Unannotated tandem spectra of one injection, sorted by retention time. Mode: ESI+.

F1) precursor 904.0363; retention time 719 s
m 5-20%: 538.260 581.276 608.260 634.883 883.538
s 20-50%: 226.949 460.228 503.245 520.242 576.269 593.265 625.265 661.301 662.301 869.556 870.556 875.559 885.545 886.560
vs above 50% of base peak: 547.268 575.263 901.545

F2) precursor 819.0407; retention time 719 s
w below 5%: 294.279 327.252 356.305 388.269 653.520 654.507 714.540 776.548
m 5-20%: 312.290 326.249 344.257 387.275 713.527 715.541 775.552 815.509 816.514
s 20-50%: 355.302 386.271 774.556
vs above 50% of base peak: 354.299 773.551

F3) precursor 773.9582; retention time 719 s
w below 5%: 239.240 295.315 579.287 770.874 771.574
m 5-20%: 226.950 294.284 295.287 312.287 328.264 344.259 346.263 355.302 356.305 387.273 388.268 498.900 713.526
s 20-50%: 326.249 386.272 771.487
vs above 50% of base peak: 354.300

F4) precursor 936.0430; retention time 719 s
m 5-20%: 137.138 356.213 392.281 430.912 492.219 494.569 524.245 606.279 608.250 609.259 655.310 694.290 740.913 933.716
s 20-50%: 226.949 504.243 520.247 607.257 693.293 695.296 933.593
vs above 50% of base peak: 503.241

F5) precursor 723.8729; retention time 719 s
s 20-50%: 226.942 239.117 305.174 322.736 374.108 385.183 419.276 420.291 465.359 468.740 494.566 612.370 641.341 685.438 721.477 721.589
vs above 50% of base peak: 119.085 158.962 468.377 499.244 500.242 611.370

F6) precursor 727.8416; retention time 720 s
s 20-50%: 107.964 127.147 180.983 182.080 280.189 495.588 499.241 515.251 557.816 642.375 643.364 657.373 658.398 661.573 665.021 681.496 724.611 725.461
vs above 50% of base peak: 663.452 685.427 686.441 724.505

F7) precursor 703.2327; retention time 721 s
m 5-20%: 153.060 226.999 227.956 273.111 320.859 344.121 359.303 362.923 391.173 401.935 441.309 498.905 677.491 699.406 699.539 700.567 701.462
s 20-50%: 158.961 701.391
vs above 50% of base peak: 226.950 430.913 701.534

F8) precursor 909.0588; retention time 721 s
s 20-50%: 127.109 158.967 362.926 495.475 495.560 522.602 555.239 575.254 634.873 838.804 872.598 877.530 877.570 904.653 906.498 906.581
vs above 50% of base peak: 136.111 226.953 494.565 875.551 904.563 905.569

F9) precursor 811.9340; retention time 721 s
s 20-50%: 151.127 226.954 247.218 312.289 393.336 472.915 515.314 519.323 538.919 586.478 622.313 743.575 789.545
vs above 50% of base peak: 158.964 226.912 271.161 354.301 386.267 535.278 536.261 809.556 809.602

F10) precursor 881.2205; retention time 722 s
s 20-50%: 108.076 217.103 229.198 317.215 354.307 356.141 435.157 438.292 473.235 495.559 531.302 598.254 654.538 744.953 793.587
vs above 50% of base peak: 200.948 226.953 430.914 575.267 741.862 864.670 879.657

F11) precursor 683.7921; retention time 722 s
s 20-50%: 136.026 167.054 210.043 222.082 226.941 230.132 242.160 242.922 280.275 495.255 616.499 617.498 635.078 657.928
vs above 50% of base peak: 135.003 447.895 595.235 615.496 639.488 680.534 680.626 681.525

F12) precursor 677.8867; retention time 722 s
s 20-50%: 132.983 226.945 362.947 406.950 455.230 488.403 492.549 494.565 638.301
vs above 50% of base peak: 195.150 200.962 267.969 305.160 305.209 317.212 337.198 404.906 412.928 668.838 674.319 675.438 676.378

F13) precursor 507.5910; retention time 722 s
s 20-50%: 130.164 158.962 245.101 254.291 256.262 265.960 285.299 300.971 302.978 337.143 371.157 381.198 384.460 437.522 438.237 441.295 450.962 462.270 492.553 504.298 505.341
vs above 50% of base peak: 282.315

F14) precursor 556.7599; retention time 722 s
s 20-50%: 158.962 189.828 216.915 217.076 251.171 255.294 272.217 282.946 294.959 336.924 348.218 352.901 368.353 374.238 484.235 488.324 492.483 509.543 510.546 553.894 554.373
vs above 50% of base peak: 508.541

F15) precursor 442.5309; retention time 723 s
s 20-50%: 205.184 217.112 231.076 232.129 261.135 269.960 275.116 287.149 300.172 303.141 311.209 316.160 341.214 357.220 359.170 373.130 396.417 400.255 439.359 440.298
vs above 50% of base peak: 301.186 399.248

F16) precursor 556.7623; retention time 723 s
m 5-20%: 129.985 217.924 284.995 317.123 368.342 470.217 512.507 535.580 553.304 553.368 554.479 554.607 555.070
s 20-50%: 226.950 371.226 509.550 510.563 553.614 554.364 554.871 555.260
vs above 50% of base peak: 508.545

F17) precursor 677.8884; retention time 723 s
s 20-50%: 173.078 200.962 257.100 265.960 363.273 395.267 430.810 434.282 442.316 463.195 480.738 537.915 551.328 613.357 614.356 640.444 663.452 675.564
vs above 50% of base peak: 337.136 495.269 675.520 676.304

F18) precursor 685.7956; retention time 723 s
m 5-20%: 123.126 150.128 155.080 226.949 229.108 419.220 430.087 443.271 472.278 486.927 548.962 561.359 597.322 615.518 619.538 626.602 641.445 682.548 683.503 683.523 683.707
vs above 50% of base peak: 683.433

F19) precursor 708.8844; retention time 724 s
m 5-20%: 301.187 417.302 454.288 496.341 551.372 572.344 608.388 629.574 639.408 664.553 665.461
s 20-50%: 439.200 440.204 496.269 497.274 551.323 552.330 607.390 664.454 706.526
vs above 50% of base peak: 495.266 663.452

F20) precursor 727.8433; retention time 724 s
w below 5%: 165.062 177.078 197.150 217.120 226.947 249.167 263.113 320.847 456.830 469.368 511.593 592.830 657.351 685.527 685.674 688.438 698.730 707.520 725.460
m 5-20%: 687.445
s 20-50%: 686.438
vs above 50% of base peak: 685.434

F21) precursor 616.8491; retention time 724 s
s 20-50%: 121.063 122.097 175.082 226.949 227.196 244.945 256.956 257.096 265.957 427.155 468.287 478.477 481.249 516.320 573.354 578.405 610.329 613.144 614.445
vs above 50% of base peak: 108.080 613.340 614.344

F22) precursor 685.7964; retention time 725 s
w below 5%: 125.137 619.682 654.514 664.615 682.531
m 5-20%: 227.003 271.135 626.570 668.995 681.721 682.692 683.730 683.797
vs above 50% of base peak: 683.601

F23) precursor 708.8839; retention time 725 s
w below 5%: 227.005 353.005 363.252 369.107 383.235 496.049 498.396 608.548 643.301 706.669
m 5-20%: 440.312 497.395 665.616 705.741
s 20-50%: 439.311 496.389 551.461 552.465 607.536 664.616
vs above 50% of base peak: 495.387 663.614

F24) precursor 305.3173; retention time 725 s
s 20-50%: 133.013
vs above 50% of base peak: 237.133 259.202 277.124 288.207 303.182 303.205

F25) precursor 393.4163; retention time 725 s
s 20-50%: 391.356
vs above 50% of base peak: 144.173 158.995 227.000 257.184 279.298 291.266 293.259 306.964 355.222 362.277 377.276 391.218 391.282

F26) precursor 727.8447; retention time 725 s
w below 5%: 665.633 688.612 703.620 725.624 725.660
m 5-20%: 687.610
s 20-50%: 686.606
vs above 50% of base peak: 685.603

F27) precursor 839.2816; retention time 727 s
m 5-20%: 127.168 159.038 174.165 175.162 337.296 363.103 371.360 431.117 495.526 499.144 499.179 567.167 568.171 571.212 635.183 685.771 771.859 835.961 837.008 837.153
s 20-50%: 227.060
vs above 50% of base peak: 173.161

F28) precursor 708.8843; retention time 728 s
w below 5%: 307.264 327.242 363.349 383.327 438.479 441.429 553.601 609.695 663.903 666.781
m 5-20%: 439.416 440.418 497.517 552.599 607.686 608.688 665.784
s 20-50%: 496.510 664.780
vs above 50% of base peak: 495.507 551.597 663.777

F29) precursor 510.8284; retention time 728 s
m 5-20%: 231.188 240.281 287.227 347.304 361.971 385.424 427.416 434.468 441.502 441.975 442.515 446.009 454.714 462.020 473.321 475.979 492.791 493.785
s 20-50%: 227.061 508.046 508.581
vs above 50% of base peak: 508.794

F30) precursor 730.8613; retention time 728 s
w below 5%: 227.057 421.095 431.133 438.473 476.469 495.511 551.586 575.636 663.772 664.779 685.670 689.781 705.778 728.355 728.907
m 5-20%: 685.769 688.778 727.815 728.819
s 20-50%: 687.777
vs above 50% of base peak: 686.772

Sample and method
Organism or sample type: Cyanobacteria
Instrument: maXis
Preparation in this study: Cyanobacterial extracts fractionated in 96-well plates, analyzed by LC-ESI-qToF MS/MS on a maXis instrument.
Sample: method: LC-ESI-qToF MS/MS, maXis
Project: Cyanobacteria
